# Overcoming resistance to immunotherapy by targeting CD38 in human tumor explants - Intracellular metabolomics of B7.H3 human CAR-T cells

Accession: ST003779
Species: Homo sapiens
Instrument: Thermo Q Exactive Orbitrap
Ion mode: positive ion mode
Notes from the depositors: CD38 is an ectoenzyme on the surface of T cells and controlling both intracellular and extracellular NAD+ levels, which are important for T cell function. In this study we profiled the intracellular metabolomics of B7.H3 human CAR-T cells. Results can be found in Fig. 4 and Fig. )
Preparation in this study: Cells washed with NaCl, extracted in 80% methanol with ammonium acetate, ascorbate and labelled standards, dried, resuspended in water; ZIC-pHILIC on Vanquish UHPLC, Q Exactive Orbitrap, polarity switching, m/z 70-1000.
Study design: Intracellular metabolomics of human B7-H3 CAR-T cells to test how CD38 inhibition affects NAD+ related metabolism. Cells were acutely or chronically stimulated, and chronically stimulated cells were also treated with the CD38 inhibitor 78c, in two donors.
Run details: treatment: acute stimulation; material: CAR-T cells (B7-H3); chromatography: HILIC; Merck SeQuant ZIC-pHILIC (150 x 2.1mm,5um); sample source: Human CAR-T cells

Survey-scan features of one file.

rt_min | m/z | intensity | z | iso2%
3.71 | 194.104 | 7.6e5 | - | -
3.71 | 116.046 | 7.1e5 | - | -
3.71 | 178.109 | 6.8e5 | - | -
3.71 | 208.119 | 6.6e5 | - | -
3.71 | 209.104 | 6.1e5 | - | -
3.71 | 161.082 | 5.3e5 | - | -
3.71 | 196.080 | 4.8e5 | - | -
3.71 | 129.102 | 3.2e5 | - | -
3.73 | 152.071 | 1.4e6 | - | -
3.76 | 99.055 | 2.5e6 | - | -
3.76 | 126.055 | 1.8e6 | - | -
3.76 | 235.069 | 1.5e6 | 1 | -
3.76 | 177.066 | 8.6e5 | - | -
3.76 | 271.075 | 7.6e5 | - | -
3.76 | 140.107 | 6.6e5 | - | -
3.76 | 235.008 | 5.0e5 | - | -
3.78 | 131.034 | 2.7e6 | - | -
3.78 | 168.066 | 1.5e6 | - | -
3.78 | 150.055 | 7.5e5 | - | -
3.78 | 310.104 | 6.4e5 | - | -
3.78 | 269.047 | 3.2e5 | - | -
3.80 | 210.088 | 6.6e5 | - | -
3.80 | 113.024 | 2.9e5 | - | -
3.86 | 111.092 | 3.1e6 | - | -
3.86 | 138.103 | 3.1e6 | - | -
3.86 | 117.066 | 2.9e6 | - | -
3.86 | 150.103 | 2.9e6 | - | -
3.86 | 175.098 | 2.8e6 | - | -
3.86 | 123.067 | 2.8e6 | - | -
3.86 | 128.082 | 2.7e6 | - | -
3.86 | 138.066 | 2.6e6 | - | -
3.86 | 206.104 | 2.6e6 | - | -
3.86 | 165.114 | 2.6e6 | - | -
3.86 | 208.120 | 2.5e6 | - | -
3.86 | 194.104 | 2.5e6 | - | -
3.86 | 178.109 | 2.4e6 | - | -
3.86 | 164.093 | 2.4e6 | - | -
3.86 | 102.066 | 2.3e6 | - | -
3.86 | 103.087 | 2.3e6 | - | -
3.86 | 197.104 | 2.3e6 | - | -
3.86 | 141.077 | 2.3e6 | - | -
3.86 | 177.114 | 2.2e6 | - | -
3.86 | 165.077 | 2.2e6 | - | -
3.86 | 131.082 | 2.2e6 | - | -
3.86 | 142.098 | 2.2e6 | - | -
3.86 | 130.098 | 2.1e6 | - | -
3.86 | 202.109 | 2.1e6 | - | -
3.86 | 191.093 | 2.0e6 | - | -
3.86 | 87.092 | 2.0e6 | - | -
3.86 | 148.087 | 2.0e6 | - | -
3.86 | 205.109 | 1.9e6 | - | -
3.86 | 232.120 | 1.9e6 | - | -
3.86 | 176.093 | 1.9e6 | - | -
3.86 | 211.119 | 1.8e6 | - | -
3.86 | 114.066 | 1.8e6 | - | -
3.86 | 218.104 | 1.8e6 | - | -
3.86 | 209.104 | 1.8e6 | - | -
3.86 | 183.125 | 1.8e6 | - | -
3.86 | 139.087 | 1.8e6 | - | -
3.86 | 116.082 | 1.7e6 | - | -
3.86 | 195.088 | 1.7e6 | - | -
3.86 | 153.114 | 1.7e6 | - | -
3.86 | 223.119 | 1.7e6 | - | -
3.86 | 161.082 | 1.6e6 | - | -
3.86 | 183.088 | 1.6e6 | - | -
3.86 | 234.135 | 1.6e6 | - | -
3.86 | 89.071 | 1.6e6 | - | -
3.86 | 222.135 | 1.5e6 | - | -
3.86 | 172.108 | 1.5e6 | - | -
3.86 | 158.093 | 1.5e6 | - | -
3.86 | 153.077 | 1.5e6 | - | -
3.86 | 178.098 | 1.5e6 | - | -
3.86 | 168.077 | 1.5e6 | - | -
3.86 | 236.115 | 1.4e6 | - | -
3.86 | 192.125 | 1.4e6 | - | -
3.86 | 224.115 | 1.4e6 | - | -
3.86 | 250.130 | 1.4e6 | - | -
3.86 | 129.103 | 1.4e6 | - | -
3.86 | 142.061 | 1.4e6 | - | -
3.86 | 180.113 | 1.4e6 | - | -
3.86 | 219.099 | 1.3e6 | - | -
3.86 | 247.130 | 1.3e6 | - | -
3.86 | 156.113 | 1.3e6 | - | -
3.86 | 204.125 | 1.2e6 | - | -
3.86 | 189.114 | 1.2e6 | - | -
3.86 | 245.114 | 1.2e6 | - | -
3.86 | 233.115 | 1.2e6 | - | -
3.86 | 124.051 | 1.2e6 | - | -
3.86 | 259.130 | 1.2e6 | - | -
3.86 | 216.125 | 1.2e6 | - | -
3.86 | 134.072 | 1.1e6 | - | -
3.86 | 99.092 | 1.0e6 | - | -
3.86 | 144.077 | 1.0e6 | - | -
3.86 | 86.060 | 1.0e6 | - | -
3.86 | 209.140 | 9.8e5 | - | -
3.86 | 196.120 | 9.8e5 | - | -
3.86 | 240.098 | 9.8e5 | - | -
3.86 | 108.056 | 9.7e5 | - | -
3.86 | 244.120 | 9.6e5 | - | -
3.86 | 192.088 | 9.5e5 | - | -
3.86 | 263.125 | 9.4e5 | - | -
3.86 | 185.104 | 9.4e5 | - | -
3.86 | 87.055 | 9.3e5 | - | -
3.86 | 187.098 | 9.3e5 | - | -
3.86 | 162.103 | 9.2e5 | - | -
3.86 | 243.135 | 9.2e5 | - | -
3.86 | 199.120 | 8.9e5 | - | -
3.86 | 181.072 | 8.8e5 | - | -
3.86 | 219.124 | 8.8e5 | - | -
3.86 | 221.104 | 8.7e5 | - | -
3.86 | 75.055 | 8.7e5 | - | -
3.86 | 273.146 | 8.5e5 | - | -
3.86 | 152.093 | 8.1e5 | - | -
3.86 | 177.077 | 8.1e5 | - | -
3.86 | 113.082 | 7.8e5 | - | -
3.86 | 235.119 | 7.7e5 | - | -
3.86 | 84.056 | 7.7e5 | - | -
3.86 | 182.129 | 7.7e5 | - | -
3.86 | 141.103 | 7.7e5 | - | -
3.86 | 207.088 | 7.6e5 | - | -
3.86 | 227.114 | 7.5e5 | - | -
3.86 | 100.051 | 7.5e5 | - | -
3.86 | 203.093 | 7.4e5 | - | -
3.86 | 262.130 | 7.3e5 | - | -
3.86 | 231.136 | 7.2e5 | - | -
3.86 | 230.104 | 7.2e5 | - | -
3.86 | 214.109 | 7.1e5 | - | -
3.86 | 198.088 | 6.9e5 | - | -
3.86 | 166.109 | 6.9e5 | - | -
3.86 | 135.067 | 6.7e5 | - | -
3.86 | 286.140 | 6.6e5 | - | -
3.86 | 173.083 | 6.2e5 | - | -
3.86 | 241.119 | 6.1e5 | - | -
3.86 | 186.088 | 6.1e5 | - | -
3.86 | 217.109 | 6.0e5 | - | -
3.86 | 228.125 | 5.8e5 | - | -
3.86 | 103.050 | 5.7e5 | - | -
3.86 | 260.125 | 5.6e5 | - | -
3.86 | 261.109 | 5.5e5 | - | -
3.86 | 172.072 | 5.4e5 | - | -
3.86 | 152.119 | 5.4e5 | - | -
3.86 | 153.102 | 5.2e5 | - | -
3.86 | 201.114 | 5.2e5 | - | -
3.86 | 123.092 | 5.1e5 | - | -
3.86 | 117.102 | 5.0e5 | - | -
3.86 | 213.135 | 4.8e5 | - | -
3.86 | 120.056 | 4.6e5 | - | -
3.86 | 157.072 | 4.6e5 | - | -
3.86 | 316.151 | 4.2e5 | - | -
3.86 | 251.114 | 4.2e5 | - | -
3.86 | 274.130 | 4.1e5 | - | -
3.86 | 85.040 | 4.1e5 | - | -
3.86 | 258.135 | 4.1e5 | - | -
3.86 | 298.141 | 4.0e5 | - | -
3.86 | 257.151 | 3.7e5 | - | -
3.86 | 233.104 | 3.7e5 | - | -
3.86 | 260.114 | 3.6e5 | - | -
3.88 | 216.087 | 2.2e6 | - | -
3.88 | 196.064 | 1.0e6 | - | -
3.88 | 245.133 | 4.4e5 | - | -
3.90 | 197.056 | 2.7e6 | 1 | -
3.90 | 237.049 | 1.9e6 | - | -
3.90 | 343.064 | 1.1e6 | - | -
3.90 | 272.077 | 7.2e5 | - | -
3.90 | 253.140 | 5.4e5 | - | -
3.90 | 318.099 | 3.3e5 | - | -
3.90 | 90.055 | 3.1e5 | - | -
3.90 | 318.130 | 3.1e5 | - | -
3.90 | 253.023 | 2.9e5 | - | -
3.92 | 127.051 | 1.5e6 | - | -
3.92 | 272.124 | 7.5e5 | - | -
3.94 | 310.114 | 1.6e6 | - | -
3.94 | 187.080 | 3.3e5 | - | -
3.96 | 103.087 | 3.0e6 | - | -
3.96 | 153.114 | 9.6e5 | - | -
3.96 | 175.083 | 8.0e5 | - | -
3.96 | 312.119 | 5.7e5 | - | -
3.98 | 128.119 | 7.5e5 | - | -
3.98 | 200.092 | 6.8e5 | - | -
3.98 | 271.093 | 5.5e5 | - | -
3.98 | 180.022 | 5.4e5 | - | -
3.98 | 235.131 | 4.9e5 | - | -
4.00 | 119.082 | 1.8e6 | - | -
4.00 | 394.146 | 6.8e5 | - | -
4.00 | 154.050 | 6.4e5 | - | -
4.00 | 313.151 | 6.2e5 | - | -
4.00 | 72.044 | 4.6e5 | - | -
4.00 | 253.081 | 2.9e5 | - | -
4.02 | 174.076 | 1.5e6 | - | -
4.02 | 132.066 | 5.9e5 | - | -
4.02 | 260.077 | 4.6e5 | - | -
4.02 | 212.056 | 4.2e5 | - | -
4.04 | 343.114 | 1.0e6 | 1 | -
4.04 | 180.151 | 7.6e5 | - | -
4.04 | 114.055 | 7.6e5 | - | -
4.05 | 335.106 | 2.5e6 | 1 | -
4.05 | 100.039 | 3.2e5 | - | -
4.07 | 251.064 | 4.1e5 | - | -
4.09 | 180.078 | 3.1e6 | - | -
4.09 | 180.076 | 1.1e6 | - | -
4.09 | 72.044 | 8.6e5 | - | -
4.11 | 85.076 | 1.8e6 | - | -
4.11 | 230.066 | 1.8e6 | 1 | -
4.11 | 180.024 | 8.5e5 | - | -
4.11 | 243.061 | 7.5e5 | - | -
4.11 | 391.175 | 3.7e5 | - | -
4.11 | 229.056 | 3.1e5 | - | -
4.13 | 226.119 | 2.6e6 | 1 | -
4.13 | 254.064 | 9.2e5 | - | -
4.13 | 151.087 | 8.4e5 | - | -
4.13 | 180.071 | 5.0e5 | - | -
4.13 | 182.129 | 4.3e5 | - | -
4.13 | 183.095 | 3.9e5 | - | -
4.13 | 123.092 | 3.1e5 | - | -
4.13 | 190.071 | 3.0e5 | - | -
4.15 | 444.143 | 1.6e6 | 1 | -
4.15 | 241.082 | 7.3e5 | - | -
4.15 | 366.156 | 3.6e5 | - | -
4.15 | 351.130 | 3.6e5 | - | -
4.17 | 74.060 | 2.4e6 | - | -
4.17 | 283.064 | 1.4e6 | - | -
4.17 | 319.114 | 7.0e5 | - | -
4.17 | 443.146 | 4.3e5 | - | -
4.17 | 295.033 | 4.2e5 | - | -
4.17 | 88.039 | 3.7e5 | - | -
4.19 | 206.083 | 2.2e6 | - | -
4.19 | 367.152 | 1.3e6 | - | -
4.19 | 301.041 | 9.6e5 | - | -
4.19 | 205.087 | 5.5e5 | - | -
4.19 | 435.173 | 3.6e5 | - | -
4.19 | 253.111 | 3.5e5 | - | -
4.21 | 327.119 | 5.7e5 | - | -
4.21 | 147.088 | 4.9e5 | - | -
4.21 | 75.055 | 3.4e5 | - | -
4.21 | 267.034 | 3.0e5 | - | -
4.23 | 471.113 | 9.0e5 | - | -
4.23 | 140.107 | 8.9e5 | - | -
4.23 | 307.027 | 8.1e5 | - | -
4.23 | 301.075 | 6.3e5 | - | -
4.23 | 258.074 | 4.6e5 | - | -
4.23 | 128.118 | 4.2e5 | - | -
4.23 | 342.130 | 3.1e5 | - | -
4.25 | 472.110 | 1.9e6 | 1 | -
4.25 | 367.140 | 1.6e6 | - | -
4.25 | 490.121 | 1.1e6 | 1 | -
4.25 | 72.044 | 6.7e5 | - | -
4.25 | 548.201 | 6.5e5 | - | -
4.25 | 271.113 | 5.3e5 | - | -
4.25 | 385.151 | 5.2e5 | - | -
4.25 | 489.124 | 5.2e5 | - | -
4.25 | 257.091 | 4.1e5 | - | -
4.25 | 556.185 | 4.0e5 | - | -
4.25 | 660.160 | 3.7e5 | - | -
4.25 | 380.049 | 3.7e5 | - | -
4.25 | 161.056 | 3.5e5 | - | -
4.25 | 224.094 | 3.4e5 | - | -
4.25 | 214.181 | 3.2e5 | - | -
4.27 | 302.071 | 2.5e6 | - | -
4.27 | 255.145 | 2.3e6 | 1 | -
4.27 | 386.147 | 2.2e6 | 1 | -
4.27 | 181.084 | 1.6e6 | - | -
4.27 | 445.126 | 1.4e6 | - | -
4.27 | 180.100 | 7.1e5 | - | -
4.27 | 180.020 | 5.6e5 | - | -
4.27 | 275.087 | 4.9e5 | - | -
4.27 | 391.102 | 4.1e5 | - | -
4.27 | 143.074 | 4.0e5 | - | -
4.27 | 362.038 | 3.8e5 | - | -
4.27 | 495.076 | 3.1e5 | - | -
4.29 | 203.053 | 9.4e5 | - | -
4.29 | 217.105 | 6.2e5 | - | -
4.29 | 467.108 | 3.3e5 | - | -
4.30 | 102.066 | 5.0e5 | - | -
4.30 | 180.060 | 3.8e5 | - | -
4.32 | 149.071 | 9.8e5 | - | -
4.32 | 331.131 | 5.8e5 | - | -
4.32 | 351.110 | 3.7e5 | - | -
4.34 | 180.094 | 1.9e6 | - | -
4.34 | 144.079 | 6.3e5 | - | -
4.34 | 180.102 | 6.2e5 | - | -
4.34 | 84.045 | 3.9e5 | - | -
4.34 | 164.056 | 3.8e5 | - | -
4.34 | 146.045 | 3.7e5 | - | -
4.36 | 168.066 | 1.7e6 | 1 | -
4.38 | 126.103 | 1.7e6 | - | -
4.38 | 206.104 | 1.5e6 | - | -
4.38 | 167.093 | 1.4e6 | - | -
4.38 | 155.093 | 1.3e6 | - | -
4.38 | 192.087 | 8.8e5 | - | -
4.38 | 178.109 | 8.6e5 | - | -
4.38 | 176.093 | 7.9e5 | - | -
4.38 | 143.088 | 7.0e5 | - | -
4.38 | 143.087 | 5.7e5 | - | -
4.38 | 172.109 | 4.3e5 | - | -
4.38 | 142.061 | 4.3e5 | - | -
4.38 | 180.067 | 4.1e5 | - | -
4.38 | 130.098 | 4.0e5 | - | -
4.38 | 341.098 | 3.9e5 | - | -
4.38 | 302.135 | 3.7e5 | - | -
4.38 | 196.120 | 3.4e5 | - | -
4.42 | 327.130 | 2.1e6 | - | -
4.42 | 124.063 | 1.2e6 | - | -
4.42 | 217.120 | 9.1e5 | - | -
4.42 | 145.097 | 7.8e5 | - | -
4.42 | 127.039 | 5.5e5 | - | -
4.42 | 72.044 | 5.3e5 | - | -
4.42 | 235.119 | 3.4e5 | - | -
4.42 | 141.103 | 3.0e5 | - | -
4.44 | 187.072 | 1.6e6 | - | -
4.44 | 254.114 | 5.8e5 | - | -
4.44 | 290.124 | 3.6e5 | - | -
4.44 | 168.150 | 3.1e5 | - | -
4.44 | 137.059 | 3.0e5 | - | -
4.46 | 107.061 | 1.7e6 | - | -
4.46 | 143.076 | 8.0e5 | - | -
4.46 | 187.089 | 3.4e5 | - | -
4.46 | 167.045 | 3.3e5 | - | -
4.48 | 200.103 | 1.3e6 | - | -
4.48 | 210.044 | 8.2e5 | - | -
4.48 | 180.150 | 4.5e5 | - | -
4.48 | 202.071 | 4.4e5 | - | -
4.48 | 315.119 | 3.9e5 | - | -
4.50 | 217.082 | 2.3e6 | 1 | -
4.50 | 192.077 | 9.4e5 | - | -
4.50 | 282.109 | 7.0e5 | - | -
4.50 | 184.072 | 3.9e5 | - | -
4.50 | 321.120 | 2.9e5 | - | -
4.52 | 340.114 | 1.3e6 | 1 | -
4.52 | 261.108 | 1.3e6 | - | -
4.52 | 269.098 | 3.5e5 | - | -
4.52 | 281.113 | 3.3e5 | - | -
4.54 | 297.108 | 2.4e6 | 1 | 23
4.54 | 148.087 | 2.3e6 | 1 | -
4.54 | 199.072 | 1.1e6 | - | -
4.56 | 141.066 | 3.1e6 | - | -
4.56 | 164.118 | 1.4e6 | - | -
4.56 | 182.129 | 1.0e6 | - | -
4.56 | 174.096 | 3.1e5 | - | -
4.57 | 320.098 | 2.9e5 | - | -
4.59 | 215.075 | 6.0e5 | - | -
4.59 | 468.136 | 4.8e5 | - | -
4.61 | 334.114 | 2.9e6 | 1 | -
4.61 | 173.092 | 2.8e6 | - | -
4.61 | 405.134 | 2.7e6 | 1 | -
4.61 | 402.115 | 1.7e6 | 1 | -
4.61 | 115.063 | 5.8e5 | - | -
4.61 | 289.069 | 4.9e5 | - | -
4.61 | 116.079 | 4.8e5 | - | -
4.61 | 166.073 | 4.7e5 | - | -
4.61 | 233.163 | 4.5e5 | - | -
4.61 | 169.134 | 3.7e5 | - | -
4.63 | 140.082 | 2.8e6 | - | -
4.63 | 291.060 | 1.8e6 | - | -
4.63 | 217.120 | 8.2e5 | - | -
4.63 | 230.144 | 4.8e5 | - | -
4.63 | 306.082 | 3.8e5 | - | -
4.63 | 216.196 | 3.5e5 | - | -
4.65 | 500.152 | 7.1e5 | - | -
4.65 | 243.050 | 3.1e5 | - | -
4.67 | 392.119 | 1.8e6 | 1 | -
4.67 | 271.045 | 5.3e5 | - | -
4.67 | 117.081 | 5.2e5 | - | -
4.69 | 144.102 | 1.2e6 | - | -
4.69 | 352.064 | 1.0e6 | - | -
4.69 | 118.082 | 8.8e5 | - | -
4.69 | 128.118 | 5.6e5 | - | -
4.69 | 139.067 | 4.6e5 | - | -
4.69 | 130.069 | 3.3e5 | - | -
4.71 | 278.087 | 2.6e6 | - | -
4.71 | 436.109 | 2.0e6 | - | -
4.71 | 327.012 | 1.6e6 | - | -
4.71 | 328.140 | 5.2e5 | - | -
4.71 | 226.082 | 3.0e5 | - | -
4.73 | 111.081 | 9.3e5 | - | -
4.73 | 270.109 | 7.2e5 | - | -
4.73 | 300.069 | 6.2e5 | - | -
4.73 | 289.042 | 5.6e5 | - | -
4.75 | 139.098 | 3.1e6 | - | -
4.75 | 168.113 | 3.1e6 | - | -
4.75 | 126.103 | 3.0e6 | - | -
4.75 | 123.067 | 3.0e6 | - | -
4.75 | 170.093 | 3.0e6 | - | -
4.75 | 167.093 | 3.0e6 | - | -
4.75 | 217.120 | 3.0e6 | - | -
4.75 | 156.077 | 2.9e6 | - | -
4.75 | 117.066 | 2.9e6 | - | -
4.75 | 164.093 | 2.9e6 | - | -
4.75 | 175.098 | 2.8e6 | - | -
4.75 | 169.109 | 2.7e6 | - | -
4.75 | 126.066 | 2.7e6 | - | -
4.75 | 127.087 | 2.7e6 | - | -
4.75 | 138.103 | 2.7e6 | - | -
4.75 | 241.155 | 2.6e6 | 1 | -
4.75 | 115.087 | 2.6e6 | - | -
4.75 | 207.124 | 2.6e6 | - | -
4.75 | 202.109 | 2.6e6 | - | -
4.75 | 245.114 | 2.5e6 | 1 | -
4.75 | 206.104 | 2.5e6 | - | -
4.75 | 145.097 | 2.5e6 | - | -
4.75 | 194.104 | 2.5e6 | - | -
